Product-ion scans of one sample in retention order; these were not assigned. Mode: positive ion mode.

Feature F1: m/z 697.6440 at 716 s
260.235 <0.15> | 278.247 <0.04> | 360.323 <1.00> | 361.327 <0.24> |
362.334 <0.04>

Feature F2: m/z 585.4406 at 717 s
95.085 <0.27> | 107.084 <0.32> | 109.102 <0.48> | 121.100 <0.59> |
131.082 <0.35> | 133.100 <0.54> | 135.115 <0.64> | 145.100 <0.42> |
147.116 <0.63> | 149.131 <0.41> | 157.100 <0.26> | 159.117 <0.60> |
161.132 <0.58> | 171.115 <0.41> | 173.132 <0.54> | 175.148 <0.33> |
185.132 <0.37> | 187.148 <0.60> | 189.163 <0.34> | 199.145 <0.24> |
201.163 <0.31> | 213.164 <0.35> | 215.179 <0.60> | 217.193 <0.28> |
233.188 <0.39> | 259.207 <0.38> | 261.221 <0.69> | 285.216 <0.25> |
307.226 <1.00> | 309.241 <0.42> | 333.242 <0.28> | 335.258 <0.60> |
493.403 <0.50> | 511.412 <0.28> | 567.437 <0.78> | 568.442 <0.28>

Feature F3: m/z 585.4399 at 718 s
95.083 <0.52> | 107.084 <0.41> | 109.100 <0.64> | 119.084 <0.50> |
121.100 <0.83> | 123.116 <0.40> | 131.084 <0.44> | 133.100 <0.89> |
135.116 <0.80> | 145.100 <0.75> | 147.115 <0.87> | 149.132 <0.59> |
159.116 <0.81> | 161.130 <0.60> | 171.116 <0.42> | 173.132 <0.83> |
175.147 <0.48> | 185.132 <0.34> | 187.147 <0.61> | 189.163 <0.46> |
199.145 <0.36> | 201.163 <0.38> | 203.180 <0.38> | 213.162 <0.50> |
215.179 <0.69> | 231.174 <0.40> | 233.191 <0.60> | 259.207 <0.43> |
261.221 <0.62> | 307.227 <1.00> | 309.241 <0.45> | 335.257 <0.92> |
493.405 <0.54> | 511.415 <0.33> | 567.441 <0.75> | 568.443 <0.44>

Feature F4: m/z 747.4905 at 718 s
95.084 <0.07> | 105.069 <0.05> | 107.085 <0.07> | 109.100 <0.10> |
119.085 <0.07> | 121.099 <0.17> | 131.086 <0.09> | 133.100 <0.14> |
135.115 <0.21> | 145.100 <0.09> | 147.117 <0.14> | 149.132 <0.11> |
157.100 <0.06> | 159.115 <0.09> | 161.132 <0.10> | 171.114 <0.05> |
173.132 <0.11> | 184.073 <0.11> | 187.147 <0.06> | 213.161 <0.06> |
215.179 <0.19> | 231.171 <0.07> | 233.191 <0.15> | 259.203 <0.08> |
261.219 <0.22> | 307.226 <1.00> | 308.229 <0.20> | 309.243 <0.06> |
335.258 <0.69> | 336.262 <0.15> | 341.210 <0.07> | 369.243 <0.07> |
405.266 <0.05> | 567.445 <0.08> | 585.453 <0.25> | 586.459 <0.09>

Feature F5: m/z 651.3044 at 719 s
459.220 <0.06> | 473.233 <0.04> | 474.236 <0.04> | 549.283 <0.08> |
559.270 <1.00> | 560.271 <0.41> | 561.278 <0.05> | 577.280 <0.08> |
587.265 <0.21> | 588.267 <0.08> | 619.292 <0.53> | 620.296 <0.21>

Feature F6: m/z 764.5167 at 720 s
107.083 <0.04> | 121.100 <0.07> | 133.100 <0.04> | 135.118 <0.07> |
147.115 <0.07> | 149.132 <0.05> | 159.116 <0.05> | 173.134 <0.05> |
184.072 <1.00> | 185.075 <0.15> | 186.079 <0.05> | 215.181 <0.07> |
231.173 <0.04> | 233.194 <0.05> | 259.206 <0.05> | 261.218 <0.06> |
307.225 <0.58> | 308.228 <0.10> | 309.239 <0.05> | 335.258 <0.56> |
336.262 <0.11> | 519.291 <0.04> | 567.442 <0.08> | 585.455 <0.07>

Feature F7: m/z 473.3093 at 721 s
147.110 <0.04> | 249.067 <0.36> | 250.074 <0.07> | 251.044 <0.16> |
305.130 <0.84> | 306.131 <0.16> | 307.122 <0.05> | 361.192 <1.00> |
362.192 <0.14> | 363.180 <0.08> | 417.257 <0.14>

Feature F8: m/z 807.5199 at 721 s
109.100 <0.11> | 121.101 <0.09> | 135.115 <0.05> | 139.111 <0.04> |
184.073 <1.00> | 215.176 <0.07> | 233.189 <0.08> | 261.222 <0.10> |
306.278 <0.04> | 307.229 <0.32> | 308.232 <0.06> | 335.260 <0.29> |
336.256 <0.11> | 375.120 <0.05> | 567.441 <0.04> | 585.448 <0.06>

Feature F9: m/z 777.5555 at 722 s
95.087 <0.16> | 109.103 <0.26> | 121.100 <0.18> | 133.100 <0.21> |
135.117 <0.16> | 153.086 <0.16> | 173.132 <0.19> | 186.019 <0.15> |
189.008 <0.27> | 215.019 <0.18> | 216.178 <0.15> | 217.008 <0.13> |
227.035 <0.14> | 243.015 <0.25> | 262.214 <0.13> | 265.085 <0.13> |
307.225 <1.00> | 308.230 <0.34> | 311.076 <0.14> | 335.154 <0.41> |
335.235 <0.17> | 336.262 <0.16> | 337.156 <0.18> | 379.138 <0.16> |
381.162 <0.17> | 382.166 <0.25> | 383.162 <0.13> | 451.260 <0.12> |
469.280 <0.66> | 470.293 <0.16> | 479.190 <0.19> | 497.310 <0.19> |
543.201 <0.13> | 651.459 <0.18> | 653.460 <0.15> | 654.473 <0.15>

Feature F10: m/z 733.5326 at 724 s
127.035 <0.01> | 137.057 <0.01> | 147.116 <0.02> | 149.131 <0.01> |
173.121 <0.02> | 175.150 <0.02> | 181.082 <0.01> | 184.072 <0.07> |
189.126 <0.02> | 189.164 <0.02> | 199.150 <0.02> | 203.147 <0.02> |
211.150 <0.01> | 212.131 <0.01> | 215.180 <0.05> | 216.182 <0.01> |
229.162 <0.02> | 239.177 <0.02> | 243.178 <0.02> | 245.201 <0.01> |
249.188 <0.02> | 252.153 <0.01> | 261.217 <0.01> | 277.180 <0.02> |
278.176 <0.01> | 304.232 <0.01> | 304.265 <0.02> | 307.221 <0.01> |
321.250 <0.02> | 335.261 <0.01> | 339.268 <0.05> | 340.270 <0.02> |
414.301 <0.15> | 415.305 <0.04> | 623.430 <0.02> | 733.543 <1.00>

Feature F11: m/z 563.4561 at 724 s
92.054 <0.07> | 95.086 <0.11> | 107.085 <0.08> | 109.099 <0.19> |
121.101 <0.13> | 123.109 <0.05> | 124.122 <0.09> | 131.085 <0.13> |
133.102 <0.10> | 135.118 <0.29> | 145.100 <0.08> | 147.115 <0.23> |
149.133 <0.27> | 159.114 <0.16> | 173.131 <0.06> | 175.150 <0.05> |
184.116 <0.07> | 193.088 <0.04> | 197.132 <0.06> | 205.191 <0.04> |
215.180 <0.59> | 216.183 <0.07> | 233.188 <0.42> | 234.199 <0.09> |
239.236 <0.10> | 307.226 <0.81> | 308.222 <0.20> | 309.243 <0.04> |
313.272 <1.00> | 314.276 <0.17> | 335.140 <0.04> | 404.328 <0.06> |
405.330 <0.04> | 545.451 <0.07>

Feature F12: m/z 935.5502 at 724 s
107.083 <0.05> | 307.227 <0.05> | 311.268 <0.05> | 313.263 <0.05> |
314.289 <0.05> | 491.262 <0.07> | 495.302 <0.05> | 519.257 <0.05> |
657.351 <0.31> | 658.356 <0.05> | 681.340 <0.17> | 769.483 <1.00> |
770.490 <0.25> | 771.501 <0.08> | 773.510 <0.08> | 775.533 <0.05>

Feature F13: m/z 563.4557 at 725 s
93.068 <0.11> | 95.085 <0.16> | 107.083 <0.18> | 109.098 <0.17> |
117.070 <0.05> | 119.083 <0.06> | 121.102 <0.15> | 123.115 <0.25> |
133.102 <0.08> | 135.117 <0.18> | 139.111 <0.07> | 145.099 <0.22> |
147.115 <0.10> | 149.132 <0.16> | 151.109 <0.07> | 153.130 <0.05> |
159.115 <0.09> | 161.135 <0.06> | 173.129 <0.15> | 174.137 <0.05> |
187.143 <0.10> | 189.166 <0.09> | 191.181 <0.07> | 205.194 <0.10> |
215.179 <0.67> | 216.184 <0.09> | 217.192 <0.06> | 233.190 <0.56> |
234.191 <0.06> | 251.201 <0.07> | 257.245 <0.10> | 307.224 <0.59> |
308.225 <0.15> | 313.274 <1.00> | 314.276 <0.26> | 545.456 <0.08>

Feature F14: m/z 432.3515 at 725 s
135.079 <0.06> | 151.073 <0.26> | 152.081 <0.08> | 164.081 <0.24> |
165.088 <0.05> | 177.088 <0.05> | 189.087 <0.18> | 190.095 <0.04> |
191.106 <1.00> | 192.107 <0.07>

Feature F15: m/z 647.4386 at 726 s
107.085 <0.04> | 147.117 <0.04> | 165.089 <0.04> | 183.041 <0.04> |
207.136 <0.04> | 239.231 <0.05> | 273.177 <0.04> | 313.274 <0.12> |
314.271 <0.05> | 317.171 <0.05> | 335.181 <1.00> | 336.187 <0.19> |
391.207 <0.42> | 392.213 <0.14> | 644.298 <0.04> | 645.499 <0.21>

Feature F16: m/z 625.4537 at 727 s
475.995 <0.04> | 477.988 <0.07> | 540.006 <0.16> | 541.010 <0.05> |
558.016 <0.04> | 622.029 <1.00> | 623.032 <0.41>

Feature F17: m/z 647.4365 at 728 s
109.098 <0.04> | 137.060 <0.05> | 211.090 <0.07> | 277.195 <0.04> |
313.279 <0.06> | 335.181 <0.38> | 336.188 <0.15> | 337.164 <0.04> |
337.208 <0.08> | 359.207 <0.05> | 391.205 <0.22> | 519.401 <0.09> |
645.398 <0.05> | 645.492 <1.00>

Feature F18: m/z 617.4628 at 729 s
125.990 <0.10> | 195.097 <0.10> | 206.969 <0.09> | 287.953 <0.10> |
290.930 <0.15> | 331.952 <0.12> | 335.214 <0.30> | 336.220 <0.19> |
339.251 <0.20> | 351.960 <0.10> | 373.972 <0.13> | 393.973 <0.29> |
411.980 <0.15> | 414.000 <0.09> | 455.987 <0.24> | 457.978 <0.14> |
459.213 <0.11> | 475.986 <0.30> | 477.987 <0.50> | 494.001 <0.10> |
505.389 <0.09> | 507.415 <0.10> | 539.998 <1.00> | 558.017 <0.41> |
561.280 <0.50> | 615.425 <0.10>

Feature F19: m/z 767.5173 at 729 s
85.027 <0.08> | 91.054 <0.10> | 119.085 <0.10> | 131.081 <0.08> |
145.068 <0.11> | 145.100 <0.08> | 147.118 <0.18> | 149.131 <0.10> |
159.115 <0.08> | 177.128 <0.10> | 184.075 <0.44> | 203.149 <0.10> |
215.182 <0.07> | 219.175 <0.50> | 261.222 <0.08> | 275.200 <0.35> |
276.209 <0.09> | 307.225 <0.10> | 308.225 <0.08> | 313.272 <0.49> |
314.276 <0.13> | 335.256 <0.20> | 336.265 <0.12> | 349.238 <0.20> |
350.238 <0.15> | 469.282 <0.11> | 491.261 <1.00> | 492.266 <0.20> |
519.288 <0.47> | 520.296 <0.10> | 587.472 <0.53> | 588.482 <0.16> |
589.476 <0.08> | 637.466 <0.08> | 653.473 <0.19> | 765.484 <0.13>

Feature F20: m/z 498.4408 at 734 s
196.206 <0.18> | 208.205 <1.00> | 209.209 <0.16> | 226.214 <0.08>

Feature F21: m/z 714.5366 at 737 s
233.227 <0.05> | 250.252 <0.11> | 262.252 <1.00> | 263.255 <0.18> |
272.257 <0.06> | 280.263 <0.12> | 516.475 <0.12> | 517.479 <0.05> |
518.492 <0.04> | 534.487 <0.08>

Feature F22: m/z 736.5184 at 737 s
184.072 <1.00> | 264.270 <0.23> | 282.287 <0.22> | 321.260 <0.20> |
482.311 <0.30> | 554.511 <0.44> | 556.471 <0.22> | 574.470 <0.29> |
623.416 <0.20> | 627.458 <0.44> | 733.514 <0.21>

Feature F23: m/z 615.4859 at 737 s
95.087 <0.10> | 107.082 <0.13> | 109.101 <0.26> | 119.083 <0.17> |
121.099 <0.19> | 123.112 <0.11> | 131.084 <0.20> | 133.099 <0.14> |
135.115 <0.24> | 137.132 <0.15> | 145.099 <0.25> | 147.116 <0.24> |
149.132 <0.18> | 151.146 <0.12> | 159.117 <0.22> | 161.132 <0.14> |
163.147 <0.15> | 177.162 <0.17> | 223.172 <0.11> | 241.193 <0.12> |
243.208 <0.16> | 259.204 <0.17> | 261.220 <0.44> | 305.244 <0.10> |
315.271 <0.12> | 335.255 <0.43> | 336.268 <0.15> | 337.274 <0.32> |
339.282 <0.11> | 357.280 <0.10> | 523.446 <0.09> | 524.452 <0.15> |
541.467 <0.15> | 597.486 <0.33> | 598.489 <0.11> | 615.494 <1.00>

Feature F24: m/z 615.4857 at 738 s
93.068 <0.31> | 95.083 <0.49> | 105.069 <0.21> | 107.084 <0.33> |
109.100 <0.40> | 121.101 <0.43> | 123.114 <0.33> | 133.102 <0.31> |
135.115 <0.42> | 145.099 <0.40> | 147.118 <0.39> | 149.132 <0.54> |
159.117 <0.41> | 161.128 <0.29> | 163.147 <0.39> | 173.130 <0.33> |
175.148 <0.26> | 177.163 <0.25> | 182.050 <0.40> | 189.163 <0.27> |
205.194 <0.20> | 219.210 <0.24> | 233.195 <0.26> | 243.207 <0.22> |
259.203 <0.24> | 261.220 <0.85> | 273.220 <0.19> | 335.257 <0.90> |
336.260 <0.20> | 337.272 <1.00> | 338.274 <0.32> | 339.288 <0.29> |
523.448 <0.24> | 541.460 <0.32> | 597.483 <0.64> | 598.490 <0.41>

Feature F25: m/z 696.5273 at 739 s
250.253 <0.09> | 262.252 <1.00> | 263.256 <0.15> | 280.263 <0.08> |
516.477 <0.11> | 517.484 <0.05> | 518.492 <0.04>

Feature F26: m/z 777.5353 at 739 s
95.084 <0.08> | 107.084 <0.21> | 109.102 <0.08> | 121.100 <0.17> |
123.116 <0.17> | 133.104 <0.10> | 135.118 <0.22> | 137.132 <0.08> |
145.101 <0.14> | 147.117 <0.12> | 149.132 <0.20> | 157.098 <0.10> |
163.145 <0.16> | 173.129 <0.10> | 175.145 <0.10> | 183.121 <0.10> |
184.075 <0.07> | 185.135 <0.08> | 243.211 <0.13> | 245.225 <0.09> |
261.221 <0.27> | 263.240 <0.18> | 333.241 <0.08> | 335.256 <0.79> |
336.261 <0.28> | 337.276 <1.00> | 338.281 <0.24> | 345.239 <0.10> |
407.270 <0.08> | 523.451 <0.08> | 597.488 <0.18> | 598.485 <0.09> |
615.500 <0.24> | 616.498 <0.11> | 653.480 <0.12> | 667.457 <0.16>

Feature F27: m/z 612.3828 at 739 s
93.067 <0.06> | 105.066 <0.06> | 107.086 <0.04> | 109.101 <0.13> |
121.098 <0.08> | 131.087 <0.07> | 133.101 <0.06> | 135.116 <0.07> |
145.098 <0.07> | 147.111 <0.05> | 149.132 <0.08> | 161.134 <0.08> |
163.144 <0.05> | 175.147 <0.05> | 182.050 <1.00> | 183.049 <0.11> |
187.148 <0.07> | 191.178 <0.06> | 194.052 <0.17> | 196.063 <0.20> |
203.174 <0.05> | 250.113 <0.42> | 251.110 <0.06> | 259.204 <0.09> |
261.220 <0.14> | 335.259 <0.17> | 337.274 <0.18> | 339.286 <0.04> |
523.450 <0.06> | 544.329 <0.31> | 545.340 <0.11> | 546.325 <0.04> |
556.330 <0.27> | 557.337 <0.08> | 558.337 <0.05> | 597.482 <0.12>

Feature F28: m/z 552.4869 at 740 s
96.082 <0.09> | 105.070 <0.18> | 107.086 <0.12> | 119.082 <0.37> |
121.103 <0.13> | 133.098 <0.23> | 143.086 <0.10> | 145.102 <0.09> |
146.100 <0.07> | 147.120 <0.10> | 149.133 <0.08> | 156.094 <0.07> |
157.101 <0.24> | 159.117 <0.14> | 160.125 <0.08> | 161.131 <0.08> |
163.146 <0.07> | 169.099 <0.08> | 175.148 <0.19> | 183.117 <0.09> |
185.128 <0.12> | 187.146 <0.14> | 196.116 <0.07> | 201.158 <0.08> |
202.167 <0.07> | 211.145 <0.07> | 212.151 <0.07> | 213.165 <0.07> |
238.169 <0.07> | 250.248 <0.22> | 251.261 <0.10> | 262.250 <1.00> |
263.255 <0.17> | 277.198 <0.08> | 280.265 <0.15> | 550.626 <0.17>

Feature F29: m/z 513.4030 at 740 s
252.102 <0.14> | 256.262 <1.00> | 257.267 <0.17> | 262.246 <0.47> |
266.137 <0.14> | 283.265 <0.67> | 284.264 <0.19>

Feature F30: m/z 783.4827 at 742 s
146.982 <0.06> | 184.073 <1.00> | 505.269 <0.05> | 519.286 <0.07>

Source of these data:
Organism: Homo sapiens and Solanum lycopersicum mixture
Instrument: maXis
Material: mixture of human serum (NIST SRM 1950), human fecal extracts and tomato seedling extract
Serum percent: 0
Extract: 70/30 methanol/water, SPE Oasis HLB
Dataset: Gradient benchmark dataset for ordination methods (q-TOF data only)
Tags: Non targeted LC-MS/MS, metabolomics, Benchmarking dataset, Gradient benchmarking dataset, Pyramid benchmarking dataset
